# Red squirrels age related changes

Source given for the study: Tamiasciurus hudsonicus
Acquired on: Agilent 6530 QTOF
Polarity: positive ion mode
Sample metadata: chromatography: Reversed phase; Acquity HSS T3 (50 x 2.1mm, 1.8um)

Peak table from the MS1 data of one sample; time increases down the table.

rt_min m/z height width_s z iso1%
28.50 658.613 1.3e4 9 1 47
28.51 636.631 8.7e3 9 1 45
28.51 920.744 5.2e3 89 - -
28.54 830.718 4.9e3 11 - -
28.54 977.762 3.9e3 68 - -
28.54 669.561 3.1e3 47 - -
28.56 829.714 8.8e3 10 - -
28.57 935.747 3.0e3 26 - -
28.59 158.999 3.1e3 107 - -
28.63 902.796 4.5e3 19 - -
28.66 205.988 3.1e3 71 - -
28.69 938.757 3.1e3 59 - -
28.70 900.799 1.2e4 96 - -
28.71 937.749 5.2e3 51 - -
28.72 659.526 5.0e3 10 1 41
28.73 735.589 3.8e3 14 - -
28.76 305.019 3.1e3 38 - -
28.78 745.631 4.9e3 46 - -
28.78 817.711 3.2e3 12 - -
28.79 897.743 7.9e3 49 - -
28.84 855.742 1.4e4 68 - -
28.85 854.703 4.9e3 15 - -
28.86 928.822 6.8e3 83 - -
28.87 826.698 3.0e3 76 - -
28.88 856.746 8.4e3 70 1 40
28.91 182.974 4.7e3 4 - -
28.94 902.799 4.4e3 50 - -
28.95 829.715 6.6e3 13 1 61
29.01 727.565 7.0e3 12 - -
29.01 743.562 5.4e3 12 1 58
29.02 825.694 4.9e3 85 - -
29.05 728.571 3.5e3 16 1 48
29.10 167.068 3.2e3 100 - -
29.11 822.669 6.8e3 31 - -
29.11 901.796 7.7e3 83 - -
29.13 923.757 5.2e3 70 1 72
29.14 821.665 1.3e4 30 - -
29.16 74.097 4.7e3 103 - -
29.16 305.020 3.0e3 33 - -
29.17 735.588 3.0e3 10 1 57
29.21 884.776 4.8e3 84 - -
29.22 167.011 6.9e3 239 - -
29.24 719.576 7.3e3 54 - -
29.27 720.579 4.0e3 56 - -
29.32 721.589 4.4e3 59 1 50
29.34 926.776 3.5e3 8 - -
29.35 393.298 3.6e3 68 - -
29.35 935.747 3.1e3 55 - -
29.37 883.771 8.1e3 102 - -
29.40 613.460 4.9e3 9 1 40
29.41 920.751 3.6e3 25 - -
29.42 141.959 1.3e4 269 - -
29.43 951.750 3.2e3 58 - -
29.46 685.547 4.6e3 12 1 51
29.47 674.591 3.6e3 18 - -
29.48 703.566 7.2e3 12 1 52
29.49 926.781 3.2e3 5 - -
29.55 182.973 4.9e3 18 - -
29.56 143.031 3.1e3 53 - -
29.57 924.003 4.0e3 3 - -
29.58 632.636 1.8e4 10 1 47
29.59 925.730 6.0e3 25 - -
29.62 879.983 1.8e4 4 - -
29.63 923.999 4.6e3 2 - -
29.64 922.756 4.2e3 46 - -
29.65 929.772 9.0e3 15 - -
29.65 680.635 3.2e3 32 - -
29.66 666.620 9.6e3 34 - -
29.66 904.750 9.6e3 4 - -
29.67 873.698 4.4e3 57 - -
29.67 879.744 2.2e4 22 1 65
29.67 931.775 1.8e4 53 1 60
29.67 927.754 6.4e3 27 - -
29.67 894.757 5.8e3 49 - -
29.67 876.723 4.2e3 55 - -
29.67 910.775 3.1e3 39 - -
29.70 855.978 4.6e3 4 - -
29.76 925.004 3.1e3 5 - -
29.77 952.012 3.4e3 14 1 72
29.91 874.993 4.0e3 11 - -
